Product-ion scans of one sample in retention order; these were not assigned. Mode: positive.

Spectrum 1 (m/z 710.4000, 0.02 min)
strong (>30%): 650.2039 651.2045
medium (5-30%): 590.2543
weak (<5%): 591.2254 633.2292

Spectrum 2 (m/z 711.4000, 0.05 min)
strong (>30%): 650.2067 651.2219
medium (5-30%): 590.2435 652.2141
weak (<5%): 591.2723 633.2258

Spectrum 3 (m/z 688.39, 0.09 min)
strong (>30%): 516.0923 670.1974
medium (5-30%): 285.0512 344.0208 345.0684 402.0784 456.1018 459.0874 498.1524 517.1332 558.1340 610.1622 628.1859 629.1573 646.1946 671.2199
weak (<5%): 287.0316 302.0448 327.0647 386.0086 474.1303 533.0974 574.1533 611.2695 647.1934 653.1115

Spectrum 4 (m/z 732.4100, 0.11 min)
strong (>30%): 552.1450 672.1594
medium (5-30%): 497.1283 498.1710 530.2001 531.1982 535.1521 553.1571 590.2070 612.1430 650.2178 673.1740 710.2034
weak (<5%): 591.1905

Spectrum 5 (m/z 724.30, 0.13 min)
strong (>30%): 664.2262 665.1965
medium (5-30%): 604.2501
weak (<5%): 605.2492 647.2008

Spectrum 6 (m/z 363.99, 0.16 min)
strong (>30%): 311.0896 312.0409 325.0623 349.6894
medium (5-30%): 256.7179 281.0541 282.0604 286.1054 286.8158 295.0009 312.7498 325.7714 334.1882
weak (<5%): 208.9915 221.9150 238.8219 274.2090 304.0833 334.6906

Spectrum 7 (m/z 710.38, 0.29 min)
strong (>30%): 650.2321
medium (5-30%): 590.2291 651.2078
weak (<5%): 591.2313 633.2422

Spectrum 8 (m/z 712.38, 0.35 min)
strong (>30%): 651.2432
medium (5-30%): 591.2101 650.2642 652.2308
weak (<5%): 592.2372 634.2080 653.2283

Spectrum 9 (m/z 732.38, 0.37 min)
strong (>30%): 552.1623 672.1087
medium (5-30%): 497.1491 498.1303 530.2061 531.2086 535.1462 553.1122 590.2042 612.1266 673.0809 710.1759
weak (<5%): 591.1777 650.2349

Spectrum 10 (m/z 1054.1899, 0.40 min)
strong (>30%): 688.3215 708.0869 708.7473 709.2949 709.8176 710.4484
medium (5-30%): 689.3622 730.2269 1035.5924
weak (<5%): 691.3636

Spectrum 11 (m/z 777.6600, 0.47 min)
strong (>30%): 710.2096 716.1063 717.1086
medium (5-30%): 552.1552 574.1362 634.1625 635.1213 656.1443 657.1237 694.0806 718.2078 722.2386 731.2651 733.1885
weak (<5%): 553.2341 575.1545 734.1435

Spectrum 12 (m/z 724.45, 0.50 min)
strong (>30%): 664.2289 665.2104
medium (5-30%): 604.2291 605.2275
weak (<5%): 647.2197

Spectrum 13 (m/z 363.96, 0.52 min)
strong (>30%): 311.0854 312.0002 325.0727
medium (5-30%): 281.1525 282.0844 286.1335 286.7829 295.0752 312.7329 325.6671 334.2834
weak (<5%): 208.9099 221.9092 234.8187 238.8460 350.2093

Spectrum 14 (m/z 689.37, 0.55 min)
strong (>30%): 516.1099 670.1770
medium (5-30%): 344.0551 345.0882 402.0648 459.0888 498.1081 517.1082 558.1071 610.1941 628.2522 646.1926 671.1993
weak (<5%): 285.0873 287.0397 456.1622 474.1099 611.1670 629.2057 647.2189 653.1550 672.2535

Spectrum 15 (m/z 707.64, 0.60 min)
strong (>30%): 688.2142 689.2191
medium (5-30%): 670.2470
weak (<5%): 516.1278 607.1653 628.2273 666.1740 690.1828

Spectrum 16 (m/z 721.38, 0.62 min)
strong (>30%): 710.2404
medium (5-30%): 692.2861 706.1923 711.2458
weak (<5%): 659.1234 689.5829 692.8512

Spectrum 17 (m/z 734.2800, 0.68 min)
strong (>30%): 553.1857 674.1745 706.1926 707.1941
medium (5-30%): 497.1669 498.1479 531.1783 552.2319 554.1825 591.1837 613.1857 656.1860 659.1895 660.1961 673.1845 675.1750 716.1735
weak (<5%): 530.2601 590.1354 631.1610 649.1752 657.1892 672.2060 677.1626 717.1797

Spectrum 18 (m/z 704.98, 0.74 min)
strong (>30%): 562.1884 631.1573 646.1486 678.2144
medium (5-30%): 522.1803 531.2521 534.2098 579.1200 592.1526 621.1335 628.1963 629.1993 649.2551 661.2624 662.2628 677.1633 688.1688 689.2320
weak (<5%): 465.1682 487.1425 547.2014 548.2234 561.2347 575.0963 603.2866 604.2092 611.1904 632.1598 637.3088 660.3766 685.2778

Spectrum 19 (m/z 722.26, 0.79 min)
strong (>30%): 710.2187
medium (5-30%): 692.2588 706.1888 711.2496 712.2249
weak (<5%): 659.1769 692.8827

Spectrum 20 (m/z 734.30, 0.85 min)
strong (>30%): 553.1899 674.1719 706.2073 707.2103
medium (5-30%): 497.1844 498.1480 531.2101 552.2244 554.1965 591.2060 613.1876 656.2074 657.1918 659.1880 660.1877 673.1774 675.1689 716.1761
weak (<5%): 530.2286 536.1808 590.1369 631.1744 649.1954 677.1369 688.2122 690.2286 711.2267 717.1622

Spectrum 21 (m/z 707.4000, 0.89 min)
strong (>30%): 688.2141 689.1909
medium (5-30%): 666.1147 670.1943
weak (<5%): 516.0966 606.1304 607.1248 690.2228

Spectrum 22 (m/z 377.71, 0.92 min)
strong (>30%): 348.2592
medium (5-30%): 318.1057
weak (<5%): 337.1992 356.1273

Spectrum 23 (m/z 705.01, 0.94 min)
strong (>30%): 562.1665 631.2366 646.2366 678.2090 688.1172
medium (5-30%): 419.0599 420.2590 465.2507 522.1140 531.1994 534.1008 548.0047 561.2061 579.1838 592.3489 621.0765 628.2708 629.2489 649.1540 661.2074 677.2245 685.1846 689.2144
weak (<5%): 502.2021 518.2579 532.1601 547.1885 560.1450 643.3995 660.2198 662.1789 671.1307 686.2206 687.2935

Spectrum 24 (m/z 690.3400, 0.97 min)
strong (>30%): 516.1583 517.1349 671.2029
medium (5-30%): 344.0420 345.0545 346.0836 460.0781 518.1359 559.1235 611.2001 629.2354 647.2108 672.2163
weak (<5%): 285.0487 457.1174 499.1574 534.2161 575.1769 612.2089 630.2255 654.1685

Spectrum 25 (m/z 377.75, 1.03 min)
strong (>30%): 348.2600
medium (5-30%): 318.1153 336.6730
weak (<5%): 307.2549 318.7435

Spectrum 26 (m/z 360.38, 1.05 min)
strong (>30%): 232.9555 256.2935 299.1484 314.9142 317.2235 327.1187 328.1517 329.0674 329.6733 330.3821 332.1282 341.1453 341.9273 343.2320 346.1228
medium (5-30%): 142.1317 193.9886 202.1600 205.1953 217.2208 239.0353 240.9696 243.0616 255.2427 261.1257 268.7851 291.9001 295.3636 298.2363 313.1207 313.9659 325.2823 331.0262 338.1699 344.1296 349.9698

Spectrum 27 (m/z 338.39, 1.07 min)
strong (>30%): 303.1526 321.1384
medium (5-30%): 212.0419 226.0544 240.0515 254.0837 268.0937 304.1748 322.1459
weak (<5%): 127.8595 149.0249 162.9443 169.9512 183.9866 198.0256 282.1393

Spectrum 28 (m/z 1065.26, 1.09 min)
strong (>30%): 719.6108 720.2328 721.1412
medium (5-30%): 710.4083 1046.0463
weak (<5%): 714.3636 1047.1819

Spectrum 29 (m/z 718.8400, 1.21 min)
strong (>30%): 537.1588 540.1153 657.1876 680.6846 684.2114 689.3279 690.1913 694.1711
medium (5-30%): 369.1955 419.2138 463.2490 482.1662 483.1172 531.2457 536.1236 538.2714 541.2360 546.1564 547.2521 597.3450 606.1225 607.1581 635.1766 650.9099 652.2511 655.1940 656.1228 658.1960 659.2854 666.1046 667.1526 685.3019 691.2337 695.2903 699.2207 700.2707

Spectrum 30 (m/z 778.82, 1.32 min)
strong (>30%): 710.2242
medium (5-30%): 711.2205 717.1145 722.2463 733.3699
weak (<5%): 722.9793 734.2115

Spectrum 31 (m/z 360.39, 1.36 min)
strong (>30%): 145.9301 172.1362 260.7914 261.9730 315.2209 317.1333 329.0438 331.0983 341.0257 342.0951 342.9232 343.8956 345.3591
medium (5-30%): 111.9610 140.1327 187.9960 188.8278 213.0291 242.9294 245.1642 249.0997 260.2430 267.0500 269.2468 284.1895 286.8802 287.9288 292.0788 292.7383 303.1179 306.8955 314.3778 324.1203 327.1783 328.2246 338.2380

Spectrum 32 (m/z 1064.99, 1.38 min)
strong (>30%): 719.2139 719.7213 720.2841
medium (5-30%): 710.3151 721.0971 732.1860

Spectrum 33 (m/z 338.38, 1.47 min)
strong (>30%): 303.1556 321.1554
medium (5-30%): 198.0412 226.0505 240.0715 254.1105 268.0894 304.1642 322.1698
weak (<5%): 148.9265 162.9414 169.9056 183.9655 212.0294 282.1552

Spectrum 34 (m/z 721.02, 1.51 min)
strong (>30%): 710.2094
medium (5-30%): 540.1230 684.1509 689.2392 689.7928 692.2151 694.1671 706.2213
weak (<5%): 463.2793 607.1329 650.2444 659.2065 695.1638 712.2803

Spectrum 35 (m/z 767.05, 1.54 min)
strong (>30%): 650.1652 706.2090
medium (5-30%): 590.2120 646.3202 651.2471 707.3034 748.3538
weak (<5%): 689.2253

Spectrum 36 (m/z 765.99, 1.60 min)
strong (>30%): 650.2001 705.0478 706.2759 737.2193
medium (5-30%): 431.0736 447.0399 448.1215 449.0825 507.2280 508.2972 509.3988 547.1422 590.2914 631.0758 635.2353 645.1603 648.1699 649.0681 704.1282 736.3462 747.2896 748.2233
weak (<5%): 360.0317 390.0486 403.0597 430.1261 432.0157 542.0660 589.0870 592.3025 632.1303 646.2719 678.2222 721.3426 733.4150

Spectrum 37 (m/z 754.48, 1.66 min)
strong (>30%): 552.1671 634.1353 694.1057
medium (5-30%): 497.0958 574.1562 693.2426 734.1468
weak (<5%): 530.1992 535.1364 553.2449 612.1445

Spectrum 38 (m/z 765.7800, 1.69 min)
strong (>30%): 648.0422 704.0858 736.0879
medium (5-30%): 402.0264 403.0539 403.9899 430.0922 431.0659 446.0515 447.0750 448.1294 507.3308 508.2726 584.1682 589.1113 630.0198 631.1758 644.1306 647.0578 649.1539 650.1679 675.1504 686.1650 687.1458 690.2294 703.1340 705.0571 706.2775 737.2341 746.2504
weak (<5%): 362.0844 390.0565 391.0546 559.0950 588.1288 602.1164

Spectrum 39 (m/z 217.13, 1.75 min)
strong (>30%): 154.9236 198.0472 198.9159
medium (5-30%): 132.8842 134.0025 142.9477 144.0292 146.8860 156.0076 156.8611 161.0133 169.9469 173.2087 173.9508 180.8741 184.8644 187.9579 200.0722 202.7885
weak (<5%): 90.8997 114.8751 140.8481 147.8348 158.0374 171.1847

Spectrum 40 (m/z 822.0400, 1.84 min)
strong (>30%): 710.1804 732.1722
medium (5-30%): 551.3531 734.2116 754.2155 762.2359 776.2040 802.8310 804.2123
weak (<5%): 592.3425 733.1779 735.4611 763.0614 770.2087 781.0587 792.0825 792.7518 803.4475

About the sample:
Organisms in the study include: Pseudoalteromonas sp OT59, Penicillium citrinum
Mass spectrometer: LTQ FT
Study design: Co-culture of the marine bacterium Pseudoalteromonas sp. OT59 with the fungus Penicillium citrinum, compared with each monoculture. MS/MS molecular networking is used to find metabolite classes such as alteramides, citrinin and citrinadins.
Title: Interaction between Pseudoalteromonas sp OT59 and Penicillium citrinum
